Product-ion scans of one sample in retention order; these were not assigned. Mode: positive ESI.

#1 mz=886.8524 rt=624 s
563.499 | 5
575.500 | 7
587.502 | 55
589.517 | 100
591.533 | 14
599.502 | 58
601.517 | 46
603.531 | 7
613.516 | 8
851.742 | 5
868.842 | 9
869.756 | 37

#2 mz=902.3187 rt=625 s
313.270 | 5
314.278 | 5
577.518 | 13
578.519 | 39
579.521 | 59
580.526 | 44
581.530 | 6
597.861 | 50
600.508 | 9
601.510 | 29
602.515 | 25
603.527 | 12
604.531 | 14
605.538 | 5
606.544 | 4
613.894 | 30
626.517 | 11
627.528 | 21
628.524 | 20
866.749 | 5
884.764 | 32
902.318 | 100

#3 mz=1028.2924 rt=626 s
116.970 | 8
195.037 | 100
196.040 | 33
197.046 | 5
281.057 | 15
283.050 | 5
341.009 | 5
341.029 | 5
355.066 | 37
356.072 | 18
357.065 | 9
371.097 | 23
372.101 | 10
373.101 | 17
429.086 | 15
431.088 | 8
432.072 | 8
445.117 | 18
629.550 | 6
653.568 | 6
879.725 | 5
1028.303 | 86

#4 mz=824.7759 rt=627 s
523.470 | 16
524.475 | 33
525.477 | 27
549.481 | 11
550.491 | 52
551.492 | 100
552.501 | 18
553.507 | 20
577.517 | 6
578.519 | 23
579.525 | 29

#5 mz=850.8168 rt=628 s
549.482 | 13
550.488 | 31
551.495 | 44
552.504 | 43
553.507 | 44
575.500 | 24
576.504 | 84
577.507 | 100
578.520 | 19
579.522 | 23
604.534 | 7
605.537 | 10
833.744 | 4

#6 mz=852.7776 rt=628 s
549.477 | 1
550.492 | 4
551.495 | 9
552.501 | 12
553.506 | 13
554.512 | 8
555.512 | 6
575.508 | 2
576.504 | 11
577.509 | 22
578.512 | 26
579.516 | 20
580.532 | 4
581.527 | 1
581.541 | 1
605.543 | 1
835.734 | 1
852.777 | 100

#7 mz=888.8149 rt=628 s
239.238 | 11
263.238 | 15
265.254 | 21
339.289 | 14
567.528 | 9
575.497 | 85
577.071 | 13
577.512 | 83
578.523 | 12
579.092 | 12
589.517 | 16
590.517 | 13
591.526 | 17
601.512 | 100
603.120 | 13
603.524 | 52
615.529 | 12
632.636 | 17
857.760 | 21
870.848 | 95
871.750 | 16
871.785 | 11

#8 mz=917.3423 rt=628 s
611.876 | 20
612.881 | 100
613.888 | 78
614.892 | 12
917.337 | 82

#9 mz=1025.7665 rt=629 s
116.968 | 4
195.036 | 100
611.875 | 5
612.879 | 17
613.889 | 16
875.779 | 4
1025.761 | 89

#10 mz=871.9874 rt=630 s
250.254 | 8
252.274 | 7
264.252 | 8
369.354 | 27
572.576 | 100
573.479 | 22
574.479 | 25
574.506 | 20
574.578 | 7
574.604 | 32
576.503 | 12
592.602 | 8
597.499 | 23
598.475 | 13
598.582 | 10
600.507 | 8
600.610 | 11
601.512 | 8
793.794 | 12
854.751 | 12
854.811 | 32
854.833 | 20

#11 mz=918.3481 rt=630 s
611.897 | 5
612.884 | 28
613.889 | 100
614.897 | 28
918.345 | 74

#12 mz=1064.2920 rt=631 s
267.001 | 4
281.051 | 9
297.083 | 4
341.019 | 10
342.019 | 3
355.070 | 36
356.072 | 11
357.064 | 3
359.024 | 3
371.102 | 35
372.103 | 10
373.095 | 3
429.086 | 19
430.087 | 6
431.088 | 3
445.121 | 18
446.120 | 7
447.117 | 4
503.110 | 6
905.754 | 13
906.759 | 12
1064.298 | 100

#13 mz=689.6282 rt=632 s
369.352 | 80
370.356 | 100

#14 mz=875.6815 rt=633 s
552.502 | 4
574.488 | 6
575.500 | 53
576.504 | 90
577.516 | 53
578.519 | 88
580.535 | 6
601.516 | 49
602.520 | 100
603.532 | 7
604.535 | 13
858.758 | 19

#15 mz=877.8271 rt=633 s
59.063 | 6
575.499 | 17
576.502 | 50
577.508 | 86
578.513 | 100
579.522 | 76
580.527 | 55
581.538 | 5
601.516 | 11
602.521 | 37
603.523 | 80
604.525 | 77
605.535 | 9
606.544 | 6
860.767 | 21

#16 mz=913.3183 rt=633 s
264.268 | 8
577.515 | 7
591.533 | 25
592.542 | 4
599.500 | 9
601.514 | 11
603.529 | 11
605.544 | 4
608.855 | 27
609.866 | 29
610.867 | 23
611.876 | 16
612.883 | 9
613.515 | 5
614.617 | 8
625.515 | 7
627.533 | 7
630.621 | 4
883.768 | 4
894.856 | 43
895.778 | 4
913.315 | 100

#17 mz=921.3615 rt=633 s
577.526 | 15
603.522 | 5
611.876 | 8
612.877 | 6
613.886 | 19
614.893 | 59
615.894 | 100
616.552 | 6
616.895 | 92
904.348 | 13
918.361 | 5

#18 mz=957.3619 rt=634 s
59.063 | 7
100.112 | 1
603.527 | 1
606.636 | 1
652.540 | 1
671.499 | 1
672.494 | 1
674.520 | 2
939.807 | 3
939.881 | 1
939.900 | 1
940.815 | 1
957.360 | 100

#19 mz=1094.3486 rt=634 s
195.036 | 100
281.052 | 12
355.058 | 6
355.073 | 6
356.066 | 6
371.108 | 24
429.085 | 6
446.121 | 4
519.138 | 7
932.781 | 9
1028.798 | 16
1028.835 | 22
1058.885 | 26

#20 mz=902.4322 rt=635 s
339.289 | 6
552.501 | 6
577.513 | 24
578.519 | 45
579.524 | 12
599.499 | 14
600.504 | 32
601.514 | 56
602.518 | 100
603.527 | 59
604.534 | 77
605.539 | 24
606.550 | 16
607.555 | 4
627.531 | 13
628.535 | 33
629.540 | 8
866.760 | 6
883.862 | 4
884.771 | 33
885.774 | 15

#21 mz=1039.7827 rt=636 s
195.035 | 34
851.792 | 6
855.731 | 20
855.766 | 6
857.743 | 11
877.798 | 5
881.681 | 4
881.744 | 100
905.750 | 10
957.782 | 14
957.821 | 6
986.729 | 5
986.755 | 7
1004.751 | 9
1021.951 | 4
1036.384 | 4

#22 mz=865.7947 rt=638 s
59.064 | 5
239.234 | 1
265.253 | 1
313.275 | 2
549.481 | 3
549.498 | 2
550.486 | 2
551.498 | 14
565.509 | 3
566.516 | 4
568.529 | 1
577.513 | 19
578.516 | 2
579.088 | 1
579.530 | 3
583.526 | 3
591.525 | 1
592.548 | 1
603.527 | 1
605.534 | 2
609.552 | 2
865.786 | 100

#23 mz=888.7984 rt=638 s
264.268 | 2
575.499 | 6
577.513 | 6
587.502 | 3
589.515 | 32
591.531 | 28
601.518 | 25
603.528 | 13
614.623 | 2
615.529 | 9
870.856 | 11
871.768 | 5
888.795 | 100

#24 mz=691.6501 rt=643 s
369.352 | 78
370.355 | 100

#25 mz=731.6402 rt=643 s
59.064 | 35
59.075 | 5
184.071 | 6
203.181 | 4
369.345 | 17
369.370 | 3
370.351 | 14
370.376 | 6
370.391 | 4
671.574 | 21
672.570 | 58
731.635 | 100

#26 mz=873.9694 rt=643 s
252.269 | 8
401.202 | 13
474.365 | 19
573.492 | 8
574.488 | 27
574.588 | 74
575.493 | 25
575.516 | 19
576.511 | 100
578.529 | 14
591.525 | 37
591.548 | 11
599.519 | 16
600.506 | 59
601.513 | 14
602.524 | 20
787.551 | 12
800.704 | 35
856.727 | 13
856.756 | 17
856.785 | 37
856.852 | 20

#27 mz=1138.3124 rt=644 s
221.090 | 3
223.064 | 3
281.050 | 6
341.019 | 13
355.068 | 35
356.074 | 14
359.022 | 2
371.101 | 25
372.097 | 12
429.087 | 13
445.112 | 9
447.121 | 4
503.100 | 9
1121.018 | 4
1138.309 | 100

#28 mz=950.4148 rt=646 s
612.891 | 2
613.890 | 23
614.903 | 2
644.942 | 3
645.944 | 43
646.945 | 4
651.547 | 2
907.737 | 2
907.773 | 5
950.405 | 100

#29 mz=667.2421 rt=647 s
369.351 | 100
370.355 | 22

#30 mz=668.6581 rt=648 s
369.352 | 41
370.355 | 100
371.359 | 69

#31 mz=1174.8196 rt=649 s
226.987 | 4
281.048 | 11
313.023 | 7
341.017 | 10
355.069 | 39
369.352 | 34
371.095 | 100
429.088 | 19
429.111 | 6
430.096 | 11
445.115 | 21
446.138 | 8
577.119 | 13
599.474 | 7
601.511 | 13
875.687 | 7
979.532 | 12
1012.709 | 8
1114.562 | 18
1157.979 | 9

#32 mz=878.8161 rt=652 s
551.501 | 7
577.514 | 95
579.529 | 91
605.545 | 100
861.785 | 6
875.988 | 5
878.809 | 67

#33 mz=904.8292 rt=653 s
265.253 | 5
577.517 | 25
603.531 | 80
605.546 | 100
607.159 | 6
607.559 | 16
631.563 | 28
887.803 | 13
901.922 | 5
904.825 | 58

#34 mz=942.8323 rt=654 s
599.500 | 4
601.517 | 11
603.530 | 1
615.526 | 1
619.561 | 3
627.525 | 1
629.544 | 1
631.570 | 1
641.537 | 1
641.560 | 1
642.643 | 1
643.562 | 15
645.578 | 14
647.599 | 2
655.573 | 2
657.571 | 1
671.583 | 1
884.775 | 3
924.905 | 5
925.813 | 7
939.833 | 1
942.842 | 100

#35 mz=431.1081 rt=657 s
116.970 | 23
134.980 | 5
195.037 | 69
237.084 | 100
431.109 | 13

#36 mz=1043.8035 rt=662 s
116.970 | 6
195.036 | 94
591.539 | 4
936.677 | 5
948.609 | 5
1043.806 | 100

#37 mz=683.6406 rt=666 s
59.064 | 22
195.032 | 4
553.311 | 5
579.526 | 7
579.545 | 2
623.246 | 7
623.321 | 5
665.550 | 3
666.457 | 16
683.643 | 100

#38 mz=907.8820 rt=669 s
577.511 | 8
578.518 | 12
605.546 | 50
606.551 | 100
607.563 | 31
608.566 | 57
633.575 | 7
634.583 | 16

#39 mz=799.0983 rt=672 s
217.018 | 50
411.046 | 100
587.064 | 5
605.073 | 36
799.098 | 22

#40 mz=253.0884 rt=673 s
59.063 | 39
88.938 | 5
114.954 | 5
116.968 | 77
134.978 | 5
195.036 | 100
253.090 | 11

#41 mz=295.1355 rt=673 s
116.969 | 55
134.979 | 7
195.036 | 95
237.083 | 100
295.136 | 5

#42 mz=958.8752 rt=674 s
573.484 | 2
575.498 | 2
601.515 | 23
603.532 | 2
657.580 | 2
659.592 | 24
661.608 | 21
663.623 | 1
685.606 | 3
687.626 | 2
941.845 | 4
958.873 | 100

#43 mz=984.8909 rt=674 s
599.499 | 14
601.514 | 4
685.608 | 7
687.623 | 29
689.638 | 3
967.860 | 9
984.887 | 100

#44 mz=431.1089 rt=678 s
116.968 | 19
195.036 | 71
237.083 | 100
431.112 | 6

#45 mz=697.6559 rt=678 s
59.063 | 54
257.219 | 4
397.381 | 56
398.380 | 97
582.546 | 53
697.657 | 100

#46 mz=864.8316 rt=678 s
563.534 | 20
565.553 | 78
577.516 | 15
591.565 | 100
593.574 | 8
619.594 | 6
806.612 | 4
847.808 | 16
864.831 | 72

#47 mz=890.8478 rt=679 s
575.500 | 6
589.552 | 22
591.567 | 100
593.584 | 38
603.532 | 16
605.540 | 5
617.583 | 50
619.600 | 8
645.615 | 7
873.823 | 14
890.846 | 97

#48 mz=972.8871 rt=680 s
575.497 | 2
601.516 | 14
603.529 | 4
671.595 | 1
672.593 | 1
673.609 | 19
675.624 | 16
699.626 | 1
913.809 | 1
954.955 | 1
955.853 | 2
955.883 | 1
955.909 | 1
972.889 | 100

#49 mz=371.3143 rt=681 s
59.063 | 19
104.995 | 5
116.968 | 45
129.054 | 8
134.980 | 8
184.858 | 4
195.036 | 100
202.944 | 5
232.980 | 6
268.955 | 9
295.007 | 5
310.996 | 16
329.009 | 19
353.039 | 8
371.311 | 8

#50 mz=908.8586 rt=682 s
551.499 | 10
579.531 | 10
607.561 | 68
635.592 | 29
663.624 | 4
908.855 | 100

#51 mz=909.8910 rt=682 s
524.471 | 4
551.502 | 9
552.502 | 13
579.530 | 8
580.534 | 13
607.562 | 47
608.565 | 100
635.591 | 17
636.596 | 43
664.625 | 6

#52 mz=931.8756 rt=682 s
59.065 | 8
369.349 | 1
523.464 | 2
552.500 | 5
607.558 | 5
608.566 | 5
632.566 | 5
632.578 | 1
632.617 | 3
634.583 | 2
634.619 | 3
636.592 | 1
644.588 | 2
658.590 | 2
851.767 | 2
871.576 | 1
871.801 | 1
871.863 | 3
871.903 | 2
896.653 | 1
914.934 | 14
931.866 | 100

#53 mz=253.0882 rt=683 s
59.064 | 40
116.969 | 80
134.979 | 6
152.989 | 5
195.036 | 100
253.086 | 16

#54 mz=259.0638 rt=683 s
98.981 | 1
158.016 | 8
198.914 | 10
218.023 | 22
259.063 | 100

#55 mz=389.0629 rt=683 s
116.968 | 30
134.980 | 4
195.036 | 100
371.055 | 23
389.066 | 10

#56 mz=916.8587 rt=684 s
59.063 | 7
369.350 | 20
547.473 | 7
573.481 | 16
575.484 | 9
601.520 | 11
603.529 | 7
617.582 | 81
619.595 | 100
621.610 | 28
643.599 | 47
645.611 | 33
645.661 | 6
839.462 | 17
899.832 | 24
899.870 | 8
899.935 | 7
913.792 | 12
913.833 | 13

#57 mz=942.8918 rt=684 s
599.495 | 9
599.517 | 4
601.521 | 6
643.598 | 23
645.614 | 100
647.630 | 18
669.612 | 25
671.633 | 7
925.857 | 41
939.825 | 4

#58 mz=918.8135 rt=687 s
59.062 | 2
149.134 | 2
369.347 | 16
490.245 | 2
579.492 | 3
605.544 | 2
613.898 | 6
619.596 | 3
621.561 | 33
621.611 | 4
623.572 | 2
645.608 | 5
647.550 | 4
647.572 | 8
647.632 | 5
841.451 | 2
858.807 | 3
883.894 | 2
901.771 | 3
901.856 | 4
901.928 | 3
918.827 | 100

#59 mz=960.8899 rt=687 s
575.498 | 16
577.513 | 1
603.529 | 15
659.594 | 6
661.607 | 20
663.623 | 17
687.622 | 16
689.638 | 2
943.859 | 1
960.889 | 100

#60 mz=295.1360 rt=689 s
116.968 | 58
134.979 | 7
195.036 | 93
237.083 | 100

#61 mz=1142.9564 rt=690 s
429.372 | 100
445.366 | 23
1125.928 | 11

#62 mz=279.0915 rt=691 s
98.976 | 100
116.986 | 9
149.023 | 19
158.996 | 65
159.033 | 39
173.050 | 9
177.010 | 17
177.042 | 6
201.047 | 35
219.021 | 5
219.055 | 24
219.093 | 13
279.092 | 91

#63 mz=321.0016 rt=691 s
239.000 | 100
242.975 | 8
260.983 | 5
262.983 | 12
321.005 | 28

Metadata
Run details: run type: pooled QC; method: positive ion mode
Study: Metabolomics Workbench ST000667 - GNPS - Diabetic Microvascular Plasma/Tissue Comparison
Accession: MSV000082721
